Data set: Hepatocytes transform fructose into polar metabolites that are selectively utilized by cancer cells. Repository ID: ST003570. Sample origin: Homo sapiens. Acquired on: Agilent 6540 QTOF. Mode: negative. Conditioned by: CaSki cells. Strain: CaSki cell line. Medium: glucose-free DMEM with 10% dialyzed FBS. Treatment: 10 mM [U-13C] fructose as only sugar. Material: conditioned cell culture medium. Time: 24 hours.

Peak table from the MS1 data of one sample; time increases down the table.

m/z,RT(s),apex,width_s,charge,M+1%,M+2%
374.879,992,8.0e2,14,-,-,-
286.977,992,5.6e2,7,-,-,-
338.976,993,1.6e3,54,-,-,-
230.990,993,1.1e3,14,-,-,-
448.896,993,8.8e2,35,-,-,-
430.290,993,6.8e2,12,-,-,-
579.795,993,5.7e2,13,-,-,-
112.985,994,5.9e2,16,-,-,-
322.986,994,5.4e2,17,-,-,-
191.134,995,1.5e3,9,-,-,-
245.882,995,8.4e2,32,-,-,-
280.992,996,1.1e3,18,-,-,-
180.997,996,6.4e2,18,-,-,-
120.995,996,5.5e2,39,-,-,-
527.893,996,5.4e2,27,-,-,-
274.886,998,1.9e3,16,-,-,-
351.929,998,1.2e3,20,-,-,-
119.000,998,7.4e2,16,-,-,-
444.976,999,1.1e3,10,-,-,-
238.929,999,9.9e2,8,-,-,-
111.010,1000,7.7e2,15,-,-,-
374.882,1000,7.6e2,10,-,-,-
173.005,1001,8.5e2,17,-,-,-
60.993,1001,7.4e2,9,-,-,-
114.937,1001,6.1e2,20,-,-,-
194.870,1002,5.6e2,23,-,-,-
234.933,1003,1.8e3,96,-,-,-
196.944,1003,1.3e3,10,-,-,-
149.012,1003,9.1e2,7,-,-,-
514.943,1003,7.7e2,23,-,-,-
374.877,1005,8.0e2,6,-,-,-
501.154,1005,5.9e2,21,-,-,-
222.997,1005,5.5e2,8,-,-,-
388.977,1006,1.2e3,7,-,-,-
112.939,1006,1.2e3,83,-,-,-
295.991,1006,5.4e2,9,-,-,-
200.956,1008,1.2e3,51,-,-,-
282.987,1008,7.8e2,24,-,-,-
430.295,1008,6.8e2,8,-,-,-
140.984,1009,1.2e3,48,-,-,-
115.004,1009,6.4e2,8,-,-,-
90.973,1009,6.1e2,12,-,-,-
252.938,1010,1.1e3,45,-,-,-
193.025,1010,1.1e3,32,-,-,-
117.955,1011,6.1e2,7,-,-,-
280.993,1012,1.1e3,10,-,-,-
350.317,1013,1.2e3,24,-,-,-
330.913,1013,8.2e2,23,-,-,-
118.996,1013,6.2e2,13,-,-,-
388.971,1014,1.3e3,26,-,-,-
490.971,1014,1.3e3,58,-,-,-
352.927,1014,1.0e3,9,-,-,-
294.185,1014,7.0e2,19,-,-,-
430.286,1015,7.1e2,11,-,-,-
351.814,1015,6.9e2,20,-,-,-
330.909,1017,8.9e2,16,-,-,-
351.931,1019,1.0e3,14,-,-,-
290.995,1019,8.4e2,16,-,-,-
345.985,1019,5.5e2,10,-,-,-
128.036,1019,5.4e2,25,-,-,-
176.961,1023,1.5e3,26,-,-,-
191.135,1023,1.5e3,25,-,-,-
118.998,1023,7.6e2,58,-,-,-
374.879,1023,7.6e2,13,-,-,-
936.863,1023,5.8e2,8,-,-,-
103.004,1024,7.9e2,35,-,-,-
194.869,1024,7.6e2,12,-,-,-
614.938,1024,5.5e2,10,-,-,-
176.964,1025,1.5e3,8,-,-,-
196.942,1025,1.4e3,16,-,-,-
280.988,1025,1.0e3,102,-,-,-
501.155,1025,6.7e2,19,-,-,-
160.951,1025,5.7e2,17,-,-,-
180.993,1026,7.1e2,14,-,-,-
564.937,1027,7.2e2,39,-,-,-
683.276,1029,1.1e3,58,-,-,-
724.833,1030,1.2e3,13,-,-,-
982.017,1030,6.9e2,15,-,-,-
514.941,1030,6.7e2,10,-,-,-
282.988,1031,9.3e2,28,-,-,-
900.798,1031,5.5e2,11,-,-,-
149.010,1032,7.6e2,26,-,-,-
390.987,1032,5.7e2,7,-,-,-
570.851,1033,5.7e2,11,-,-,-
147.032,1033,5.7e2,63,-,-,-
388.975,1034,1.6e3,24,-,-,-
230.990,1034,1.3e3,51,-,-,-
294.182,1034,6.2e2,25,-,-,-
128.036,1035,6.3e2,17,-,-,-
322.981,1036,6.7e2,18,-,-,-
193.027,1037,1.1e3,22,-,-,-
746.824,1037,6.9e2,16,-,-,-
111.008,1038,1.1e3,42,-,-,-
156.949,1039,1.0e3,23,-,-,-
150.999,1039,1.0e3,33,-,-,-
488.968,1039,7.7e2,62,-,-,-
538.965,1039,5.5e2,17,-,-,-
84.010,1039,5.4e2,17,-,-,-
163.027,1039,5.4e2,24,-,-,-
490.971,1040,1.3e3,31,-,-,-
